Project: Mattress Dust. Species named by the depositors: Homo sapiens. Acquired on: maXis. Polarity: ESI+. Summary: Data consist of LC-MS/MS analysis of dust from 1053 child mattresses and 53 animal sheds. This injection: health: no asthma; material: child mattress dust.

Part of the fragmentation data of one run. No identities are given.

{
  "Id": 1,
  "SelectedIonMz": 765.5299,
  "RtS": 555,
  "mz": [133.086, 765.530],
  "intensity": [3, 100]
}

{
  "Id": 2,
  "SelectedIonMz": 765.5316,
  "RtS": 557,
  "mz": [765.531],
  "intensity": [100]
}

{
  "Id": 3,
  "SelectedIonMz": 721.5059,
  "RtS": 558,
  "mz": [721.506],
  "intensity": [100]
}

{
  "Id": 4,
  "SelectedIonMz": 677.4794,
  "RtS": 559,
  "mz": [677.382, 677.480],
  "intensity": [1, 100]
}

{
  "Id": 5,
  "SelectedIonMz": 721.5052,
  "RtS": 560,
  "mz": [721.388, 721.503],
  "intensity": [2, 100]
}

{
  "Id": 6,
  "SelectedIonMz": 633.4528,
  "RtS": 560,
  "mz": [633.454],
  "intensity": [100]
}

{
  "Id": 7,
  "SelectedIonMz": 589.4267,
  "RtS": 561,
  "mz": [589.426],
  "intensity": [100]
}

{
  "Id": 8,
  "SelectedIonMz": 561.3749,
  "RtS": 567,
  "mz": [559.379, 561.375],
  "intensity": [11, 100]
}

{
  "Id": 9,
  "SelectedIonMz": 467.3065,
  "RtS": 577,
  "mz": [177.115, 464.289, 467.306],
  "intensity": [7, 7, 100]
}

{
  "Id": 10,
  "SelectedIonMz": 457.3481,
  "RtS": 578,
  "mz": [339.326, 455.332, 457.347],
  "intensity": [3, 15, 100]
}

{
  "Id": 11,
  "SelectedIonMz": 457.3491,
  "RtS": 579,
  "mz": [339.324, 340.331, 455.335, 457.349],
  "intensity": [5, 3, 12, 100]
}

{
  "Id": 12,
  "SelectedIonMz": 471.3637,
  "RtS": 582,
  "mz": [471.364],
  "intensity": [100]
}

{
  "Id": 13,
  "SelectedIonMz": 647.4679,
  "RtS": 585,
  "mz": [133.088, 647.469],
  "intensity": [2, 100]
}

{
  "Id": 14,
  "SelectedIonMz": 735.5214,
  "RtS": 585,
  "mz": [735.521],
  "intensity": [100]
}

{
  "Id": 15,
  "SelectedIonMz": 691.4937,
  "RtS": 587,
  "mz": [691.495],
  "intensity": [100]
}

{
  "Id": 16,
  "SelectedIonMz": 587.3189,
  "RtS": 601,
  "mz": [467.371, 468.377, 507.366, 585.390, 587.317],
  "intensity": [7, 4, 5, 2, 100]
}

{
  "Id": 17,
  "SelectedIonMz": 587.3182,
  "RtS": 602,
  "mz": [142.939, 467.366, 585.400, 587.318],
  "intensity": [5, 5, 5, 100]
}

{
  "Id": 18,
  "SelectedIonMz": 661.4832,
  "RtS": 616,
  "mz": [661.486],
  "intensity": [100]
}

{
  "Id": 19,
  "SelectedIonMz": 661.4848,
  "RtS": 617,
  "mz": [661.483],
  "intensity": [100]
}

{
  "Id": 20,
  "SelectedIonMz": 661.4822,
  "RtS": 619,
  "mz": [661.483],
  "intensity": [100]
}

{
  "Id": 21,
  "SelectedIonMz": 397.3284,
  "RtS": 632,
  "mz": [115.961, 397.327],
  "intensity": [4, 100]
}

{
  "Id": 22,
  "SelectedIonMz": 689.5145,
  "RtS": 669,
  "mz": [689.516],
  "intensity": [100]
}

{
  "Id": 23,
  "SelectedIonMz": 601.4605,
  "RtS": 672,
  "mz": [601.463],
  "intensity": [100]
}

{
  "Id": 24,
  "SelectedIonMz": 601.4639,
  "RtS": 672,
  "mz": [601.464],
  "intensity": [100]
}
